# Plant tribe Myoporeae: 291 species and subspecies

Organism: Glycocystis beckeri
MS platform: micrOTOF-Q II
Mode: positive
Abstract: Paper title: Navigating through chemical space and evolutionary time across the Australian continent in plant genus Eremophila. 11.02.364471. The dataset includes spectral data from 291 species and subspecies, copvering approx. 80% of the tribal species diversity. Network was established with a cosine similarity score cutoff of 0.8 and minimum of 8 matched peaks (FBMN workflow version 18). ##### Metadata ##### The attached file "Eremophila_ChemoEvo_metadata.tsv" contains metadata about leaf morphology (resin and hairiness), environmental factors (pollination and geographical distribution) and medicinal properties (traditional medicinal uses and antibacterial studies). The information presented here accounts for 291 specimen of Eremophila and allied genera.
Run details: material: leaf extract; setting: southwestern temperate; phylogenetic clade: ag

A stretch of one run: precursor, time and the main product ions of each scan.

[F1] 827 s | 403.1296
mz = { 57.070, 85.064, 99.043, 100.046, 123.041, 141.056, 163.040, 167.033, 209.040, 245.082, 246.081, 273.077, 274.081, 281.246, 282.257, 301.075, 302.083, 319.081, 320.087, 341.267, 342.268, 401.346 };
intensity = { 7, 26, 25, 14, 7, 7, 10, 58, 19, 26, 5, 100, 12, 13, 30, 33, 8, 30, 7, 6, 10, 10 };

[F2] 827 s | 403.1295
mz = { 57.071, 85.065, 99.042, 123.048, 163.038, 167.033, 167.097, 168.039, 179.036, 209.043, 245.081, 246.079, 273.077, 274.080, 281.247, 282.249, 301.074, 302.069, 319.083, 320.093, 342.293, 401.340 };
intensity = { 7, 40, 7, 14, 23, 63, 5, 9, 7, 9, 25, 5, 100, 16, 4, 20, 47, 11, 34, 6, 5, 15 };

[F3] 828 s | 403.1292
mz = { 57.072, 85.064, 99.044, 123.045, 141.057, 163.038, 167.035, 168.037, 179.028, 181.047, 203.035, 209.045, 245.079, 246.089, 273.076, 274.080, 282.253, 301.072, 302.077, 319.081, 320.087, 401.343 };
intensity = { 6, 38, 4, 5, 3, 20, 50, 4, 2, 4, 5, 11, 34, 3, 100, 17, 6, 31, 9, 30, 9, 7 };

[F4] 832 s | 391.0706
mz = { 77.039, 99.046, 105.034, 106.041, 241.190, 376.262 };
intensity = { 4, 3, 100, 4, 2, 17 };

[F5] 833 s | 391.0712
mz = { 77.038, 95.047, 105.033, 106.039, 376.261, 376.359, 377.252 };
intensity = { 9, 2, 100, 9, 18, 3, 2 };

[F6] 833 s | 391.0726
mz = { 77.038, 105.032, 106.039, 111.079, 376.256, 391.078 };
intensity = { 6, 100, 4, 3, 24, 55 };

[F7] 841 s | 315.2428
mz = { 67.053, 69.069, 71.083, 79.053, 81.070, 83.085, 85.102, 93.070, 95.086, 97.064, 97.100, 103.038, 107.086, 109.101, 111.079, 121.101, 123.118, 129.053, 135.116, 149.131, 163.150, 205.195 };
intensity = { 40, 66, 19, 23, 42, 100, 14, 37, 43, 35, 52, 24, 39, 31, 16, 69, 21, 41, 55, 22, 13, 31 };

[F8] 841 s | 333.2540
mz = { 67.053, 69.069, 79.054, 81.071, 83.085, 93.069, 95.084, 97.064, 97.100, 107.086, 109.102, 111.082, 121.101, 123.115, 125.097, 135.116, 149.133, 163.147, 205.194, 206.196, 223.201, 297.240 };
intensity = { 39, 51, 18, 40, 57, 15, 36, 35, 30, 38, 34, 15, 100, 30, 16, 80, 25, 18, 96, 17, 38, 12 };

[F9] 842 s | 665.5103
mz = { 205.196, 223.206, 224.209, 241.218, 242.214, 297.246, 315.252, 316.255, 333.266 };
intensity = { 7, 27, 4, 12, 3, 6, 100, 18, 6 };

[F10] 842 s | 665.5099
mz = { 205.197, 223.206, 224.211, 241.215, 242.219, 297.240, 315.252, 316.257, 317.258, 333.262 };
intensity = { 6, 22, 5, 14, 3, 6, 100, 18, 3, 5 };

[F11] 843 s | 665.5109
mz = { 123.114, 205.196, 223.206, 224.206, 241.215, 242.217, 297.240, 315.252, 316.254, 333.257 };
intensity = { 2, 6, 26, 4, 14, 3, 7, 100, 20, 5 };

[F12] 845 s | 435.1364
mz = { 91.053, 121.108, 136.126, 168.048, 179.033, 219.213, 220.207, 253.087, 254.089, 281.081, 282.078, 299.126, 300.091, 341.089, 415.133 };
intensity = { 9, 6, 6, 5, 8, 5, 6, 59, 10, 100, 18, 14, 7, 6, 5 };

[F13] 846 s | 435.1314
mz = { 91.055, 165.053, 179.037, 193.074, 219.204, 225.101, 237.212, 253.085, 254.093, 271.148, 281.080, 282.085, 299.092, 300.100, 341.099, 342.141 };
intensity = { 5, 4, 6, 7, 4, 5, 4, 54, 10, 5, 100, 21, 19, 4, 11, 5 };

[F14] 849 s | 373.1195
mz = { 71.048, 107.049, 108.055, 123.053, 163.038, 163.085, 167.034, 168.036, 181.060, 209.042, 229.086, 230.085, 256.063, 257.080, 258.082, 259.079, 271.055, 285.076, 286.077, 293.187, 303.083, 304.094 };
intensity = { 12, 15, 5, 5, 36, 7, 77, 4, 6, 11, 50, 8, 5, 100, 14, 7, 4, 29, 8, 4, 26, 4 };

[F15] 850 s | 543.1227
mz = { 91.063, 153.018, 154.022, 179.035, 238.058, 255.061, 256.072, 257.081, 289.069, 393.111, 424.088 };
intensity = { 5, 100, 7, 16, 6, 23, 40, 7, 6, 6, 5 };

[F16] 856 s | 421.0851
mz = { 69.074, 77.039, 81.067, 105.033, 106.033, 153.143, 217.193, 235.212, 406.028 };
intensity = { 3, 7, 4, 100, 10, 2, 5, 5, 3 };

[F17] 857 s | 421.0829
mz = { 77.038, 95.087, 105.033, 106.035, 111.121, 133.114, 217.193, 235.205, 357.996, 406.065 };
intensity = { 6, 2, 100, 9, 2, 2, 3, 5, 3, 2 };

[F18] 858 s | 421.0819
mz = { 77.040, 105.034, 106.037, 217.192, 235.204, 327.243, 406.062 };
intensity = { 4, 100, 7, 5, 6, 2, 2 };

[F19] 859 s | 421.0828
mz = { 77.037, 81.070, 105.033, 106.038, 151.149, 161.134, 217.196, 218.198, 235.204 };
intensity = { 3, 3, 100, 4, 3, 2, 3, 3, 6 };

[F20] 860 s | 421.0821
mz = { 77.038, 81.070, 95.085, 105.033, 106.036, 109.098, 113.057, 137.129, 151.112, 151.152, 165.127, 175.142, 207.208, 217.201, 235.208, 309.254, 327.263 };
intensity = { 5, 3, 4, 100, 8, 6, 2, 3, 3, 3, 2, 2, 2, 9, 9, 3, 4 };

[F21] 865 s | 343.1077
mz = { 71.049, 81.068, 91.055, 121.026, 149.025, 153.018, 154.020, 199.074, 200.077, 227.071, 228.072, 255.067, 256.065, 273.074, 274.074, 323.373 };
intensity = { 29, 3, 3, 3, 23, 55, 4, 47, 13, 100, 20, 41, 6, 41, 9, 3 };

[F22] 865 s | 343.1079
mz = { 71.048, 91.056, 149.023, 150.032, 153.019, 154.020, 199.076, 200.076, 227.070, 228.074, 229.076, 255.065, 256.070, 273.075, 274.078 };
intensity = { 40, 3, 19, 2, 53, 6, 33, 4, 100, 16, 2, 35, 7, 36, 5 };

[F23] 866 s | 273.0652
mz = { 91.055, 103.058, 149.025, 153.017, 154.020, 167.031, 181.057, 181.086, 194.095, 199.075, 200.078, 200.167, 209.069, 227.066, 228.072, 255.060 };
intensity = { 14, 11, 34, 65, 5, 7, 6, 5, 7, 100, 9, 6, 5, 19, 7, 11 };

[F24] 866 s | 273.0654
mz = { 68.996, 77.042, 91.053, 103.055, 107.085, 115.057, 121.032, 131.083, 149.023, 150.026, 153.020, 154.017, 165.076, 181.063, 185.062, 197.055, 199.075, 200.078, 227.070, 228.068, 255.066 };
intensity = { 3, 3, 10, 4, 5, 3, 4, 4, 34, 5, 63, 6, 4, 3, 3, 3, 100, 21, 21, 6, 7 };

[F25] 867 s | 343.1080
mz = { 71.049, 91.054, 149.023, 153.018, 154.021, 199.076, 200.077, 227.070, 228.074, 255.065, 256.070, 273.075, 274.078 };
intensity = { 34, 4, 15, 49, 4, 34, 6, 100, 14, 43, 7, 31, 5 };

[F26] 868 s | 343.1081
mz = { 71.049, 91.052, 149.023, 150.026, 153.018, 154.023, 199.075, 200.080, 227.071, 228.072, 255.065, 256.067, 273.075, 274.078 };
intensity = { 38, 3, 16, 2, 50, 4, 40, 6, 100, 16, 45, 8, 38, 6 };

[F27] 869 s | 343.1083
mz = { 71.049, 91.054, 149.024, 153.018, 154.021, 199.076, 200.078, 227.070, 228.073, 255.066, 256.068, 273.076, 274.082 };
intensity = { 38, 3, 17, 49, 4, 44, 7, 100, 14, 49, 8, 33, 6 };

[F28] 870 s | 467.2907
mz = { 95.089, 101.098, 139.115, 149.060, 150.061, 159.039, 165.056, 167.069, 177.056, 178.060, 179.067, 185.146, 195.069, 196.071, 219.209, 220.203, 237.221, 238.223, 255.227, 255.321, 414.271, 431.269 };
intensity = { 6, 6, 5, 61, 11, 9, 13, 12, 100, 13, 7, 6, 19, 6, 18, 11, 19, 6, 15, 7, 7, 9 };

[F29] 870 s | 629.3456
mz = { 143.106, 149.061, 153.018, 167.070, 177.054, 178.060, 179.089, 195.063, 196.066, 199.171, 219.210, 237.221, 253.211, 255.231, 256.237, 301.044, 301.074, 413.263, 431.269, 431.419, 432.292, 449.282 };
intensity = { 4, 24, 3, 22, 100, 10, 4, 78, 9, 3, 9, 20, 3, 87, 18, 4, 4, 4, 16, 3, 4, 9 };

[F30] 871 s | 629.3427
mz = { 149.062, 159.042, 167.071, 177.055, 178.057, 179.073, 181.162, 195.065, 196.067, 219.209, 237.221, 238.216, 254.226, 255.229, 256.238, 301.065, 331.074, 413.268, 431.279, 432.315, 449.295, 467.393 };
intensity = { 21, 8, 7, 100, 15, 5, 4, 92, 12, 7, 20, 4, 5, 72, 9, 4, 5, 5, 16, 4, 5, 4 };

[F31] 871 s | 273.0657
mz = { 79.054, 91.056, 103.054, 104.056, 105.031, 131.050, 132.053, 137.056, 149.023, 153.019, 153.065, 154.022, 165.057, 167.035, 168.037, 173.065, 181.065, 199.076, 200.082, 227.069, 255.055, 271.095 };
intensity = { 4, 9, 24, 4, 4, 60, 11, 4, 45, 59, 6, 5, 5, 93, 16, 6, 4, 100, 9, 17, 6, 20 };

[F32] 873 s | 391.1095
mz = { 91.054, 92.057, 111.013, 149.025, 153.019, 154.028, 162.075, 199.073, 223.189, 227.070, 228.081, 255.070, 256.070, 273.075, 274.079, 287.017, 287.061, 288.015, 376.256, 376.306 };
intensity = { 100, 14, 3, 4, 43, 3, 3, 6, 3, 39, 8, 19, 3, 24, 4, 6, 3, 3, 19, 7 };

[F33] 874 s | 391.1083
mz = { 91.054, 92.057, 149.024, 153.019, 154.022, 199.075, 200.071, 227.070, 228.075, 255.066, 256.069, 273.076, 274.084, 287.019, 376.262 };
intensity = { 100, 11, 6, 45, 4, 9, 3, 50, 6, 32, 4, 23, 4, 2, 9 };

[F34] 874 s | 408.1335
mz = { 91.054, 92.056, 105.033, 153.019, 227.067, 228.073, 255.067, 256.068, 263.242, 273.076, 274.080, 308.192 };
intensity = { 100, 11, 7, 44, 27, 5, 25, 9, 5, 74, 15, 5 };

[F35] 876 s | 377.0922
mz = { 77.037, 105.034, 106.035, 107.042, 153.017, 155.039, 179.031, 225.091, 293.196, 302.192 };
intensity = { 11, 100, 8, 7, 77, 5, 4, 6, 4, 9 };

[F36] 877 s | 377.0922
mz = { 77.039, 105.033, 106.040, 153.018, 154.027, 179.038, 225.091, 293.176, 302.183, 377.093 };
intensity = { 7, 100, 4, 60, 6, 3, 7, 5, 3, 3 };

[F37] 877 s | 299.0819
mz = { 145.098, 161.056, 167.036, 256.075, 257.073, 284.069 };
intensity = { 16, 27, 39, 42, 19, 100 };

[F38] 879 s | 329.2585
mz = { 67.055, 69.069, 71.085, 79.055, 81.070, 83.086, 85.102, 93.069, 95.087, 97.064, 97.103, 107.086, 109.102, 111.080, 111.117, 121.100, 123.117, 129.054, 135.116, 149.131, 219.208, 311.259 };
intensity = { 28, 74, 30, 29, 78, 100, 21, 49, 56, 45, 68, 30, 26, 39, 20, 80, 19, 27, 73, 32, 45, 22 };

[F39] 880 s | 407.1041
mz = { 77.038, 91.050, 95.083, 97.099, 105.034, 119.079, 123.117, 137.100, 153.127, 167.034, 168.038, 185.042, 219.215, 225.126, 263.227, 308.188, 392.250, 407.099 };
intensity = { 6, 6, 15, 6, 52, 9, 7, 6, 5, 100, 17, 9, 6, 5, 5, 12, 5, 6 };

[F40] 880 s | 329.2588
mz = { 67.055, 69.069, 71.084, 81.070, 83.085, 85.102, 93.072, 95.085, 97.064, 97.101, 107.084, 109.101, 111.079, 111.117, 121.103, 123.116, 129.053, 135.118, 167.037, 213.091, 219.212, 241.085 };
intensity = { 34, 100, 35, 56, 95, 18, 26, 57, 34, 57, 29, 28, 29, 26, 60, 26, 30, 47, 26, 18, 21, 26 };

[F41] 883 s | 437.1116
mz = { 107.087, 151.039, 151.111, 152.043, 153.051, 167.037, 193.093, 271.096 };
intensity = { 3, 100, 4, 13, 4, 12, 4, 3 };

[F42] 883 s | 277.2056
mz = { 67.052, 77.037, 79.055, 81.070, 83.083, 91.053, 93.069, 94.075, 95.083, 96.084, 105.068, 107.084, 119.084, 121.101, 122.106, 123.113, 133.099, 135.117, 146.127, 149.126, 161.138, 274.775 };
intensity = { 17, 6, 51, 31, 11, 15, 100, 11, 31, 6, 10, 32, 10, 34, 6, 6, 9, 18, 10, 10, 7, 6 };

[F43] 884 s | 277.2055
mz = { 67.054, 69.071, 77.035, 79.053, 81.072, 83.084, 91.054, 93.070, 95.084, 97.063, 97.100, 105.070, 107.085, 108.088, 109.104, 119.084, 121.100, 133.099, 135.117, 147.116, 149.128, 159.113 };
intensity = { 30, 10, 10, 73, 20, 8, 28, 100, 29, 10, 7, 18, 38, 9, 12, 14, 59, 19, 28, 10, 14, 6 };

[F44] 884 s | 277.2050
mz = { 67.054, 69.069, 79.055, 80.058, 81.069, 85.069, 91.054, 93.070, 94.072, 95.088, 97.099, 107.086, 109.101, 119.083, 121.103, 122.107, 133.099, 135.118, 136.125, 147.119, 149.132, 161.134 };
intensity = { 28, 13, 67, 9, 31, 8, 29, 100, 11, 23, 9, 35, 8, 11, 49, 7, 10, 21, 8, 14, 10, 6 };

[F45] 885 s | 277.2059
mz = { 67.057, 69.068, 77.040, 79.054, 81.069, 83.084, 85.064, 91.055, 93.069, 94.077, 95.085, 97.103, 105.068, 107.086, 109.100, 119.084, 121.100, 122.101, 133.101, 135.119, 147.118, 149.130 };
intensity = { 7, 9, 11, 63, 23, 12, 6, 24, 100, 7, 22, 5, 12, 32, 12, 7, 29, 6, 7, 31, 6, 9 };

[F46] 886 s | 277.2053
mz = { 67.054, 69.069, 77.039, 79.055, 80.056, 81.070, 91.054, 93.069, 94.073, 95.086, 97.102, 105.068, 107.086, 109.103, 119.086, 121.101, 133.101, 135.117, 136.120, 147.121, 149.133, 245.117 };
intensity = { 21, 10, 9, 79, 5, 21, 25, 100, 6, 18, 8, 7, 34, 13, 19, 38, 9, 27, 6, 8, 7, 6 };

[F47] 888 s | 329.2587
mz = { 67.055, 69.069, 81.069, 83.085, 93.072, 95.085, 97.065, 97.101, 103.038, 107.085, 109.101, 111.080, 111.116, 121.101, 123.116, 129.055, 135.117, 137.129, 149.133, 163.149, 219.212, 237.224 };
intensity = { 55, 65, 61, 100, 24, 76, 26, 50, 20, 29, 22, 18, 25, 95, 24, 27, 61, 17, 26, 16, 25, 18 };

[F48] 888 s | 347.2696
mz = { 67.055, 69.071, 71.086, 81.070, 83.084, 93.069, 95.085, 97.065, 97.101, 107.086, 109.100, 111.080, 111.115, 121.102, 123.117, 135.115, 137.133, 149.132, 219.210, 220.212, 237.221, 311.252 };
intensity = { 41, 33, 19, 85, 82, 23, 51, 32, 39, 21, 37, 23, 17, 89, 39, 100, 25, 45, 89, 21, 68, 22 };

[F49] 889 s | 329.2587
mz = { 67.054, 69.070, 71.085, 79.053, 81.070, 83.086, 93.069, 95.086, 97.066, 97.101, 107.085, 109.101, 111.079, 111.116, 121.101, 123.118, 129.054, 135.118, 149.132, 219.210, 237.221, 311.257 };
intensity = { 57, 91, 23, 26, 92, 100, 48, 87, 37, 68, 57, 38, 17, 21, 96, 27, 19, 77, 32, 53, 30, 21 };

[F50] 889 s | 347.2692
mz = { 67.054, 69.069, 79.054, 81.070, 83.085, 93.070, 95.085, 97.066, 97.101, 107.087, 109.099, 111.082, 121.101, 123.116, 135.117, 137.133, 149.133, 163.149, 219.208, 220.209, 237.222, 311.258 };
intensity = { 22, 31, 18, 68, 61, 22, 59, 19, 50, 37, 26, 26, 100, 54, 100, 22, 41, 22, 100, 27, 61, 32 };

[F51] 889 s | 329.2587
mz = { 67.054, 69.069, 71.084, 79.055, 81.069, 83.085, 93.070, 95.086, 97.065, 97.101, 107.085, 109.102, 111.081, 111.116, 121.101, 123.115, 129.054, 135.117, 149.132, 163.151, 219.210, 237.219 };
intensity = { 51, 82, 25, 19, 76, 100, 38, 80, 37, 84, 44, 40, 22, 16, 90, 27, 22, 75, 40, 15, 38, 27 };

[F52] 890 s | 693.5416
mz = { 219.211, 237.221, 238.226, 255.228, 311.256, 312.257, 329.268, 330.270, 347.279 };
intensity = { 3, 20, 3, 5, 8, 2, 100, 19, 7 };

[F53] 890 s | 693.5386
mz = { 219.211, 237.219, 238.223, 255.230, 311.258, 329.268, 330.273, 331.275, 347.278 };
intensity = { 5, 22, 5, 6, 9, 100, 25, 2, 7 };

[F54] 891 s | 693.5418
mz = { 219.209, 237.222, 238.224, 255.232, 311.259, 329.268, 330.273, 331.273, 347.275 };
intensity = { 4, 22, 2, 4, 9, 100, 19, 2, 8 };

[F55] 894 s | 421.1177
mz = { 91.054, 92.057, 121.065, 149.024, 150.029, 151.047, 153.018, 154.016, 155.140, 167.028, 177.059, 181.115, 195.028, 229.085, 230.084, 257.080, 258.085, 269.201, 285.074, 285.164, 286.080, 303.085 };
intensity = { 64, 7, 9, 11, 8, 21, 96, 12, 5, 12, 5, 5, 6, 25, 7, 100, 22, 6, 59, 5, 8, 23 };

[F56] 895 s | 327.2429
mz = { 67.054, 69.069, 71.084, 81.069, 83.086, 93.069, 95.084, 97.066, 97.101, 103.038, 107.086, 109.100, 121.101, 123.116, 129.056, 135.117, 137.133, 149.132, 163.148, 219.211, 237.221, 311.256 };
intensity = { 47, 83, 43, 100, 97, 57, 69, 38, 98, 22, 27, 46, 71, 36, 56, 76, 22, 27, 24, 49, 26, 24 };

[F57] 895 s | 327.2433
mz = { 67.054, 69.070, 71.085, 79.055, 81.070, 83.085, 93.069, 95.085, 97.064, 97.100, 103.039, 107.090, 109.102, 111.081, 121.101, 123.117, 125.094, 129.055, 135.118, 149.132, 219.211, 311.257 };
intensity = { 33, 53, 23, 20, 57, 100, 31, 57, 36, 62, 34, 18, 28, 17, 64, 22, 17, 54, 45, 29, 27, 25 };

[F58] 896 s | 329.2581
mz = { 67.054, 69.070, 71.085, 79.054, 81.070, 83.085, 85.101, 93.069, 95.085, 97.065, 97.101, 103.039, 107.084, 109.101, 111.082, 121.101, 123.117, 129.054, 135.117, 137.130, 149.132, 219.210 };
intensity = { 42, 75, 32, 29, 84, 100, 19, 35, 82, 42, 65, 51, 35, 35, 21, 72, 21, 65, 52, 19, 29, 25 };

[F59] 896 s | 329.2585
mz = { 67.053, 69.069, 71.085, 79.054, 81.070, 83.085, 93.070, 95.085, 97.065, 97.101, 103.039, 107.086, 109.100, 111.115, 121.101, 123.117, 129.055, 135.117, 137.131, 149.132, 219.210, 311.257 };
intensity = { 41, 84, 30, 25, 70, 100, 35, 68, 37, 74, 42, 33, 33, 23, 96, 27, 77, 60, 20, 29, 27, 20 };

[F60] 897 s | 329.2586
mz = { 67.055, 69.070, 71.085, 79.054, 81.070, 83.086, 93.070, 95.085, 97.065, 97.101, 103.038, 107.086, 109.101, 111.080, 111.116, 121.101, 123.116, 129.055, 135.117, 149.132, 219.209, 311.253 };
intensity = { 47, 74, 33, 26, 73, 100, 45, 84, 44, 84, 48, 42, 35, 23, 22, 91, 21, 72, 54, 30, 34, 28 };

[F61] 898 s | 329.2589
mz = { 67.054, 69.070, 71.085, 79.055, 81.069, 83.085, 93.070, 95.086, 97.065, 97.101, 103.039, 107.085, 109.101, 111.080, 111.117, 121.101, 123.117, 129.055, 135.117, 149.133, 219.211, 311.258 };
intensity = { 34, 67, 26, 22, 66, 100, 35, 71, 47, 64, 45, 35, 25, 22, 18, 76, 17, 66, 61, 26, 24, 22 };

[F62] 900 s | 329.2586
mz = { 67.054, 69.070, 71.085, 79.054, 81.069, 83.085, 85.101, 93.070, 95.086, 97.065, 97.101, 103.039, 107.086, 109.101, 111.081, 111.117, 121.101, 123.118, 129.055, 135.116, 149.131, 219.210 };
intensity = { 32, 72, 30, 25, 62, 100, 18, 40, 67, 43, 67, 38, 32, 26, 23, 21, 79, 18, 69, 63, 22, 29 };

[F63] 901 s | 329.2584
mz = { 67.054, 69.069, 71.085, 79.054, 81.070, 83.085, 85.101, 93.070, 95.085, 97.065, 97.101, 103.039, 107.086, 109.102, 111.080, 111.117, 121.101, 129.055, 135.117, 149.132, 219.212, 311.258 };
intensity = { 37, 82, 29, 26, 70, 100, 19, 34, 70, 44, 74, 42, 41, 29, 22, 19, 95, 73, 52, 24, 29, 24 };
